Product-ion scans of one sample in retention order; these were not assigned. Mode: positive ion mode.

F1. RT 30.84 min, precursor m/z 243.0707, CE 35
235.110	81
230.773	14
225.233	99
222.258	57
221.250	26
212.255	31
208.987	21
207.266	15
202.100	52
196.877	22
169.142	20
160.185	14
152.848	100
147.124	99
145.142	30
137.077	12
113.069	24
101.974	17

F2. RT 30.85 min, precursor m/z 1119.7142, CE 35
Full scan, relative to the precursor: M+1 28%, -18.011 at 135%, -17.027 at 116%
1055.366	48
1040.453	76
1009.285	29
987.957	19
969.480	43
946.603	18
691.325	11
579.450	100
541.976	10
485.676	29

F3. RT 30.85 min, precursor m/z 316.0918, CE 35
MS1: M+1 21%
308.689	18
306.772	29
303.987	19
301.897	24
298.195	100
297.233	41
292.943	18
287.985	55
287.202	17
280.100	34
278.782	15
273.043	57
260.925	75
257.853	22
250.083	21
247.138	27
219.104	25
124.998	14

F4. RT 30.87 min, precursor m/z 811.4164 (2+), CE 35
1222.656	7
1221.610	13
1166.507	7
1165.512	20
1164.487	29
1066.497	7
1065.476	11
801.680	10
793.687	16
789.054	9
788.087	35
737.880	7
737.020	100
736.289	99
722.590	21
680.535	44
679.877	45
666.065	22

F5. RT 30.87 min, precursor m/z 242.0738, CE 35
232.980	24
231.198	17
229.804	22
228.181	13
224.169	42
214.220	12
213.156	18
212.232	21
203.987	9
201.076	100
176.971	18
176.101	14
171.060	9
169.190	19
157.091	12
150.179	11
131.973	9
99.992	11

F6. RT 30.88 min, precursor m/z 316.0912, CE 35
306.817	64
301.098	51
299.934	22
298.028	99
297.078	55
293.268	17
288.061	46
280.068	30
274.959	100
273.210	44
272.052	41
270.108	34
268.057	20
261.143	47
260.062	24
251.141	23
202.200	16
185.197	16

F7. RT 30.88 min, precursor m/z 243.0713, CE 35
233.846	7
225.181	100
215.170	13
213.151	14
211.999	10
210.785	9
201.943	86
199.063	16
197.172	8
195.014	8
172.205	10
165.071	8
152.895	42
147.066	20
144.921	13
143.058	9
137.149	6
131.068	6

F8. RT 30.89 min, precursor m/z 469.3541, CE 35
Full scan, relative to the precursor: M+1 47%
460.160	15
453.980	76
452.968	100
451.228	52
432.999	9
427.907	21
426.956	8
426.041	24
425.026	57
424.098	8
423.045	14
387.886	10
362.695	6
355.056	20
353.653	8
352.811	6
295.152	13
242.077	22

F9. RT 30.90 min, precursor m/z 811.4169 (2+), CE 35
1222.613	6
1221.534	7
1165.559	16
1164.490	24
1065.480	14
994.401	8
801.709	10
793.252	10
789.069	7
788.186	35
737.940	6
737.008	100
736.330	85
722.578	20
681.016	15
680.094	86
666.453	9
665.785	9

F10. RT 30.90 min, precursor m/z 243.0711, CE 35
235.027	100
226.738	16
225.068	91
221.944	14
215.131	7
211.226	7
206.847	24
202.056	24
200.998	9
198.791	24
196.923	7
173.080	7
169.008	9
162.949	16
153.055	22
147.110	35
143.138	9
121.002	9

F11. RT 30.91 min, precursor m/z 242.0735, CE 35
233.870	11
232.732	17
224.195	76
218.973	11
214.086	20
210.023	19
205.977	13
203.931	32
201.077	100
198.970	11
198.039	10
197.064	11
185.916	20
184.932	11
178.105	12
175.169	19
129.916	14
83.054	12

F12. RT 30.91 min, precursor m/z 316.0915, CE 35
298.210	65
297.325	38
292.997	27
288.041	41
284.292	16
280.274	17
279.054	18
275.001	100
273.336	32
271.932	33
270.261	14
261.031	54
251.243	14
242.011	28
241.262	17
227.253	14
203.196	17
181.035	13

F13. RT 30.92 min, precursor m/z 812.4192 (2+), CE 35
1223.579	6
1222.694	8
1167.588	6
1166.587	17
1165.600	12
1066.622	6
802.676	10
794.490	11
793.882	7
789.000	29
738.492	10
737.586	100
736.879	52
723.374	13
681.557	13
680.887	44
680.162	24
667.013	15

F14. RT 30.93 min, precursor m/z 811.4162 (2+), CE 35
1222.636	8
1221.563	12
1166.585	7
1165.587	17
1164.533	24
1065.452	12
994.438	8
801.781	10
793.121	12
788.577	23
787.861	22
737.921	8
737.005	94
736.301	100
722.704	27
680.980	17
680.085	97
666.053	21

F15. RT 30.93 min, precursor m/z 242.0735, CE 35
234.266	18
233.119	59
227.282	34
225.126	36
224.026	74
223.203	16
222.180	33
215.014	21
207.852	40
206.941	23
205.916	43
204.027	66
201.960	17
201.066	100
195.896	39
177.988	22
167.159	30
166.152	17

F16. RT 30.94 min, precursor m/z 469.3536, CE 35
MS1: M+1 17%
454.912	16
454.031	46
452.990	100
452.284	11
451.277	25
441.072	8
426.143	22
425.018	53
423.482	6
400.302	6
392.793	6
369.057	5
354.967	6
353.135	27
323.004	9
294.998	6
247.129	5
242.034	12

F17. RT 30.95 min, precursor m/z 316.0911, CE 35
306.959	38
300.928	18
299.959	34
298.311	100
292.759	19
288.180	55
287.192	40
286.249	18
285.302	28
280.237	25
275.041	50
273.281	62
272.044	33
270.063	39
261.204	19
250.007	16
227.217	25
155.158	14

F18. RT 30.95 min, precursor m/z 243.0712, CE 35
234.920	90
230.858	36
227.776	17
227.058	27
225.106	100
222.010	62
215.160	33
212.988	15
212.092	14
202.007	47
200.047	20
198.840	29
187.160	19
158.040	18
153.011	24
147.145	26
137.097	17
131.122	17

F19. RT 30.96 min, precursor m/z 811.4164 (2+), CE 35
1221.577	7
1165.546	9
1164.513	16
1066.479	4
1065.500	7
994.455	4
801.941	4
793.921	4
793.182	6
789.066	4
788.070	17
737.484	20
736.586	100
722.662	16
681.069	10
680.456	23
679.850	30
666.116	12

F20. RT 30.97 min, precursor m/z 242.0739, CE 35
228.910	15
224.034	100
221.920	38
213.961	45
212.108	22
206.254	14
204.065	38
202.053	34
201.051	78
199.151	21
196.015	24
191.195	9
186.133	12
185.204	9
180.209	22
114.129	9
113.046	9
88.075	10

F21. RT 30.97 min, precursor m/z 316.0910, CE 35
308.313	33
307.009	42
300.224	49
298.309	100
288.085	47
287.163	14
286.225	24
275.014	60
273.088	65
272.224	23
270.201	14
260.986	100
259.809	12
259.058	15
255.025	17
234.015	15
198.249	21
195.212	17

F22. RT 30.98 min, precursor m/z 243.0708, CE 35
228.829	19
225.028	100
202.031	82
200.887	26
200.110	26
199.193	38
184.959	10
183.020	12
178.163	15
171.164	14
164.972	10
158.971	14
152.978	45
149.149	11
147.100	49
136.847	34
120.951	25
113.057	11

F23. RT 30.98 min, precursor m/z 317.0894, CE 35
306.304	19
299.268	69
298.332	81
295.013	16
293.797	21
288.996	30
284.966	25
281.241	20
280.184	20
276.090	42
273.908	25
273.028	64
271.183	100
261.106	59
257.160	22
253.170	24
242.898	56
149.109	16

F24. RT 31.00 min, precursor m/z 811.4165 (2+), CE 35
1222.633	5
1221.542	6
1165.539	12
1164.527	19
1066.595	5
1065.504	9
801.711	6
793.067	9
789.192	5
788.461	8
787.834	11
737.501	19
736.589	100
722.646	11
680.525	31
679.811	27
666.073	11

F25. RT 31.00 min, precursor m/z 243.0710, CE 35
229.119	24
224.966	70
222.007	52
215.185	52
208.203	18
206.997	22
202.968	24
201.971	100
173.138	20
171.980	19
156.963	17
152.954	27
148.855	34
146.981	31
137.034	73
128.967	33
113.148	26
104.921	32

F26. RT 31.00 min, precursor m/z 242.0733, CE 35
233.199	13
230.289	43
224.281	100
220.265	17
214.149	49
213.205	21
206.138	34
204.195	14
202.126	52
201.076	47
198.179	14
197.187	25
184.153	12
182.119	11
176.948	13
168.030	33
149.191	38
134.090	13

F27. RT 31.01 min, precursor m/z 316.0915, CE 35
307.003	17
301.925	22
300.900	21
298.222	69
297.362	64
293.953	17
290.052	14
288.177	40
286.100	23
274.886	100
273.200	29
269.741	17
266.946	14
260.988	49
256.029	20
255.258	19
239.048	18
177.138	15

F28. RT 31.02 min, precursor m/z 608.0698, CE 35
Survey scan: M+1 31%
589.975	17
448.338	4
442.030	12
396.206	25
395.224	100
363.231	9

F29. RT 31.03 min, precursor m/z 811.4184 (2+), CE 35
1222.571	4
1221.583	7
1165.553	9
1164.533	15
1066.460	4
1065.427	8
801.839	6
794.184	4
793.247	8
789.056	5
788.160	14
737.535	16
736.613	100
727.742	5
722.580	15
681.041	10
680.093	51
666.052	13

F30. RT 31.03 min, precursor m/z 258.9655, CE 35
250.756	7
249.914	19
241.191	6
217.963	100

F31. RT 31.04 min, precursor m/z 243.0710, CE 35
234.952	51
230.909	68
225.133	68
222.010	100
206.900	35
202.862	50
201.863	89
201.098	22
199.980	16
197.223	23
152.995	25
147.082	55
145.997	19
137.010	66
130.096	22
129.061	24
121.093	16
73.087	34

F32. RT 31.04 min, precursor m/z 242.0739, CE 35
230.802	17
225.213	11
224.048	100
214.123	49
205.979	28
204.155	20
202.054	77
201.112	39
199.256	16
194.237	11
184.075	17
177.933	12
172.098	13
170.182	11
166.204	13
158.059	11
149.898	18
139.082	14

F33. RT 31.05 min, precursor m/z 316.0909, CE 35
308.025	26
306.854	16
300.929	35
300.096	32
298.294	66
295.217	18
294.271	17
280.038	24
278.894	36
274.960	100
273.700	24
273.011	93
271.961	38
270.094	53
260.889	85
256.296	18
255.313	20
219.166	22

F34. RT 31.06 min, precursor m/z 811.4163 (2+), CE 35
1222.561	5
1221.524	7
1165.515	10
1164.494	16
1066.509	5
1065.444	8
994.437	4
801.666	7
788.544	10
787.871	11
737.498	19
736.566	100
728.139	5
722.655	12
680.554	30
679.866	28
666.083	15

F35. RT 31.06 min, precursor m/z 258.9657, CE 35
250.221	52
243.994	5
241.204	9
240.282	8
230.945	4
218.011	100
212.834	6

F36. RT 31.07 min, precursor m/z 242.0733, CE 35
234.063	13
225.263	18
224.071	100
222.182	12
213.839	11
212.226	16
206.895	19
206.198	27
204.106	45
201.968	17
200.794	96
194.000	17
188.195	10
186.044	15
172.161	26
168.028	19
157.150	10
102.004	10

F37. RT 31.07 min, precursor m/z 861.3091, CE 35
859.791	20
846.208	17
842.984	52
830.102	100
829.337	62
814.772	47
755.930	17
706.396	19
703.173	37
689.277	21
663.432	24
627.391	43
579.059	34
571.994	16
561.361	39
537.094	39
455.336	22
412.902	18

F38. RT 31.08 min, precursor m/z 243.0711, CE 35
234.087	32
230.736	57
225.050	100
222.847	27
222.026	79
219.997	20
216.225	23
214.156	15
205.205	17
203.014	15
202.155	19
200.022	18
152.942	24
147.055	31
144.985	43
136.985	57
113.135	25
95.013	12

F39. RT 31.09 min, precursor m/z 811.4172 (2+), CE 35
1222.563	7
1221.536	10
1165.544	15
1164.516	26
1066.502	7
1065.498	11
801.734	9
793.258	12
789.066	9
788.128	25
737.055	100
736.309	88
727.931	11
722.680	18
680.915	14
680.094	77
666.546	12
665.799	11

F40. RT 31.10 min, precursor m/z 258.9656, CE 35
250.028	9
217.914	100

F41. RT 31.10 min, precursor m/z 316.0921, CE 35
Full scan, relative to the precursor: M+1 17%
307.023	65
303.288	21
299.261	24
298.337	100
293.049	19
287.939	31
286.176	19
284.084	16
280.153	17
274.899	58
272.911	46
272.260	21
270.146	39
268.299	16
261.061	61
255.228	28
194.060	18
133.023	17

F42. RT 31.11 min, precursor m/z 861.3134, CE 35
850.354	44
842.488	32
829.494	100
825.281	50
811.428	30
796.439	21
773.013	24
730.674	27
714.801	26
698.943	82
686.633	23
638.866	47
627.283	21
590.902	27
576.649	21
539.231	30
421.104	26
402.342	23

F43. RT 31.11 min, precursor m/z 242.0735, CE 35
235.786	28
229.803	42
225.101	31
224.112	93
220.062	23
214.087	78
205.918	28
203.871	52
202.087	71
201.083	100
199.213	54
195.831	17
173.108	28
170.996	16
163.186	16
149.191	39
145.882	22
116.145	24

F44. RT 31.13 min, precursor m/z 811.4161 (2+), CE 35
1222.646	5
1221.595	7
1165.537	10
1164.526	18
1065.491	7
801.778	7
793.106	7
788.610	14
787.894	12
737.501	23
736.571	100
727.612	6
723.145	6
722.431	8
680.522	29
679.795	26
666.510	9
665.822	7

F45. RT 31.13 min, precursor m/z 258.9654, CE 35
250.825	12
249.983	56
241.238	16
240.269	6
238.175	4
227.007	8
217.987	100
197.155	4
185.082	5

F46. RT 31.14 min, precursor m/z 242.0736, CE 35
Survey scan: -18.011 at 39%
235.152	24
225.074	34
224.069	100
221.002	19
213.925	18
213.208	16
212.161	32
206.030	75
204.083	47
202.041	29
201.007	66
182.103	24
178.052	40
157.161	22
128.138	13
121.094	14
105.942	15
88.101	20

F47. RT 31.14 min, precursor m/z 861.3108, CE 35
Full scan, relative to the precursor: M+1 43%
845.358	13
843.599	25
829.534	100
807.214	9
746.755	19
731.870	8
721.035	12
707.079	37
704.215	21
701.379	12
695.314	13
691.872	13
667.037	30
643.695	9
627.030	14
553.219	9
444.963	16
391.158	10

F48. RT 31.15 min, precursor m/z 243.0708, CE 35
230.843	46
225.054	100
221.782	32
215.254	23
212.961	40
202.963	26
202.005	40
200.150	19
198.848	31
186.805	17
153.034	13
147.027	21
137.042	43
129.158	10
113.131	13
102.095	14
89.122	16
71.037	13

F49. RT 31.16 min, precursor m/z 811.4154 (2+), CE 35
1221.490	13
1166.624	6
1165.605	20
1164.574	27
1065.512	14
994.395	7
801.802	7
793.283	13
788.912	6
788.124	31
737.073	98
736.359	100
727.690	6
722.709	24
681.024	17
680.068	92
666.457	10
665.783	10

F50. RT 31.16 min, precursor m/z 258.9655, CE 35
250.128	24
241.165	7
217.952	100

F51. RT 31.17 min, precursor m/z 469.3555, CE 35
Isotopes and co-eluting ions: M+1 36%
457.267	12
454.899	8
453.953	32
452.939	100
451.243	14
433.355	7
428.154	10
425.976	29
424.993	50
422.890	11
421.881	5
412.999	10
374.921	6
363.005	5
355.280	20
352.875	11
336.939	7
326.984	7

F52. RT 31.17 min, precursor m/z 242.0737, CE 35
225.128	12
224.168	88
219.831	18
217.044	16
211.824	14
211.024	15
210.269	63
205.985	88
204.023	72
202.071	76
200.990	100
199.987	12
198.963	13
197.861	41
129.933	25
122.921	12
111.061	20
88.123	14

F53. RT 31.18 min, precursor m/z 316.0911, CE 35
301.173	29
299.989	44
298.155	100
297.318	86
293.052	39
288.190	55
283.191	27
282.191	50
279.141	22
274.789	56
272.769	24
271.762	23
270.071	25
268.731	32
261.043	82
255.241	42
218.225	19
151.055	22

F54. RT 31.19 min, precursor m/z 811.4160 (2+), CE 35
1222.485	4
1221.559	8
1165.524	12
1164.526	17
1065.467	8
994.491	5
801.706	8
793.227	7
789.120	5
788.137	19
737.502	22
736.554	100
727.736	5
722.665	14
681.075	10
680.127	55
666.088	14

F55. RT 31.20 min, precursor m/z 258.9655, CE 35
250.054	17
241.156	6
217.966	100

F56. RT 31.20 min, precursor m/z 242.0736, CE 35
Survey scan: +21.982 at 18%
234.984	10
233.747	7
225.160	7
224.074	100
221.870	16
219.132	8
214.053	38
205.969	55
203.977	21
202.012	42
200.989	42
184.181	8
175.200	11
169.037	33
166.046	10
158.003	8
138.094	8
94.898	8

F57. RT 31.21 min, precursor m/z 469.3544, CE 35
454.969	21
453.976	78
453.107	100
452.418	19
451.078	18
439.061	11
427.918	16
426.056	34
425.010	40
410.671	8
394.302	17
381.298	12
354.938	13
353.017	21
338.891	10
323.052	9
320.177	10
246.990	13

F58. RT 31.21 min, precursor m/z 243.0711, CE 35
230.830	17
228.882	9
225.223	100
222.094	46
214.993	9
212.014	7
211.163	12
203.009	13
201.995	49
201.193	29
197.130	16
185.082	10
183.167	8
169.122	21
147.071	9
144.994	7
142.182	16
129.110	8

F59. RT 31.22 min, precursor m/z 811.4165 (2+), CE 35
1221.565	7
1166.589	4
1165.659	11
1164.551	17
1065.470	8
994.389	4
801.746	7
793.167	7
789.008	6
788.081	17
737.490	16
736.570	100
723.040	8
722.419	7
680.993	10
680.063	47
666.457	9
665.787	7

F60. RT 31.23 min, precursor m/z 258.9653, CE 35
250.159	100
244.168	5
241.198	12
231.087	7
223.187	5
218.057	32
215.055	8
213.006	5
201.116	6
196.947	9
175.055	5

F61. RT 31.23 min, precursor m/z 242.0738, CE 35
221.050	43
218.997	20
214.206	30
210.195	21
209.105	25
207.129	42
206.198	18
204.008	52
201.895	100
201.109	79
196.198	19
186.118	18
170.959	16
168.905	20
158.161	17
141.981	16
140.106	20
109.058	50

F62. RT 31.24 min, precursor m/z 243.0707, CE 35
239.889	9
234.935	43
230.842	69
227.200	16
225.245	66
222.205	100
219.844	9
215.012	49
208.924	10
207.230	32
202.965	38
201.933	84
200.224	12
198.900	9
182.087	9
160.178	8
145.023	11
77.049	8

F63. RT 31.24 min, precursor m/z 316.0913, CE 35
306.705	24
300.079	37
298.062	95
297.105	58
289.170	21
287.768	63
279.105	30
275.028	96
274.268	38
273.022	100
271.809	32
270.229	57
260.990	60
256.243	37
236.294	21
224.012	22
178.037	19
113.110	24

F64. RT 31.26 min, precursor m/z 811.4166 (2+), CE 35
1222.688	5
1221.610	8
1166.614	5
1165.487	10
1164.546	17
1066.612	6
1065.547	6
994.437	4
801.725	7
793.165	7
788.591	12
787.867	10
737.546	18
736.563	100
722.700	13
681.016	11
680.092	50
666.060	12

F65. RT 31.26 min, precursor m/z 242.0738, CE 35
226.796	8
225.021	14
224.185	100
223.079	13
219.092	10
214.122	36
211.240	12
207.019	9
204.080	40
201.894	31
201.086	92
200.018	7
198.016	13
185.222	15
171.195	16
169.174	7
128.046	9
121.154	10

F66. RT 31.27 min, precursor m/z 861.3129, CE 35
843.459	78
842.278	22
834.659	15
830.099	13
829.471	100
820.925	46
806.553	20
784.542	15
742.575	29
732.920	14
730.802	22
700.343	12
667.455	26
660.119	20
658.363	25
656.958	24
511.032	34
323.029	17

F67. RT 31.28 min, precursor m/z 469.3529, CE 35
460.470	5
455.113	10
453.896	62
452.937	100
451.180	19
446.767	6
440.882	6
437.017	4
428.125	6
425.988	16
424.754	31
423.397	7
404.300	4
379.038	7
354.850	13
353.061	8
325.018	11
298.216	17

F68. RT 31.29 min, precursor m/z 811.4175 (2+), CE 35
1222.634	5
1221.578	7
1165.536	10
1164.552	15
1066.560	4
1065.454	10
801.682	7
793.646	8
789.000	4
788.089	18
737.575	13
736.580	100
728.149	5
722.657	11
680.553	25
679.863	29
666.391	7
665.791	7

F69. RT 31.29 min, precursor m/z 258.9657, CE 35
249.983	17
241.143	4
217.885	100

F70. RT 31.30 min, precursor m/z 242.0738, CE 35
230.159	22
225.137	42
224.186	100
214.065	33
210.141	25
207.865	38
206.132	20
204.043	20
201.854	33
201.104	54
199.903	29
199.056	22
198.229	18
184.132	18
176.187	23
130.131	34
116.054	15
102.122	27

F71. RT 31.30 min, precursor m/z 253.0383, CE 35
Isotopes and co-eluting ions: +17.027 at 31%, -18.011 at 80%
245.123	15
243.937	9
238.133	9
236.962	66
235.174	100
231.984	9
229.986	10
225.066	17
223.051	10
217.212	21
211.992	42
211.107	10
209.106	10
208.255	9
197.080	14
151.108	30
123.114	10
113.125	12

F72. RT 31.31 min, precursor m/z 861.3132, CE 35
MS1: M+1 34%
844.188	18
843.362	61
839.054	27
829.620	100
814.757	36
801.989	12
797.902	11
773.486	7
772.756	16
746.650	12
728.945	16
691.692	7
559.629	54
556.383	17
544.131	15
451.214	17
435.282	12
299.196	13

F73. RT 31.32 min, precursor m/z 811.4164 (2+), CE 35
1221.584	6
1165.553	12
1164.551	17
1066.549	5
1065.433	6
994.558	4
801.713	9
793.565	13
788.996	6
788.100	17
737.469	22
736.584	100
723.144	8
722.365	5
680.520	32
679.762	24
666.109	12

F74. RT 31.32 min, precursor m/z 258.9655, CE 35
251.278	16
250.099	100
244.821	5
241.205	23
239.075	5
231.196	5
229.160	7
226.983	7
217.935	49
213.105	11
197.118	5
174.947	12
129.130	6

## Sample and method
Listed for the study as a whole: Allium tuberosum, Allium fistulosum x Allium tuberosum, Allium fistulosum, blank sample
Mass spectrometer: LTQ-FT (Thermo Fisher Scientific)
This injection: cultivar: Nissatonegi; organism: Allium fistulosum; tissue: leaf
Dataset: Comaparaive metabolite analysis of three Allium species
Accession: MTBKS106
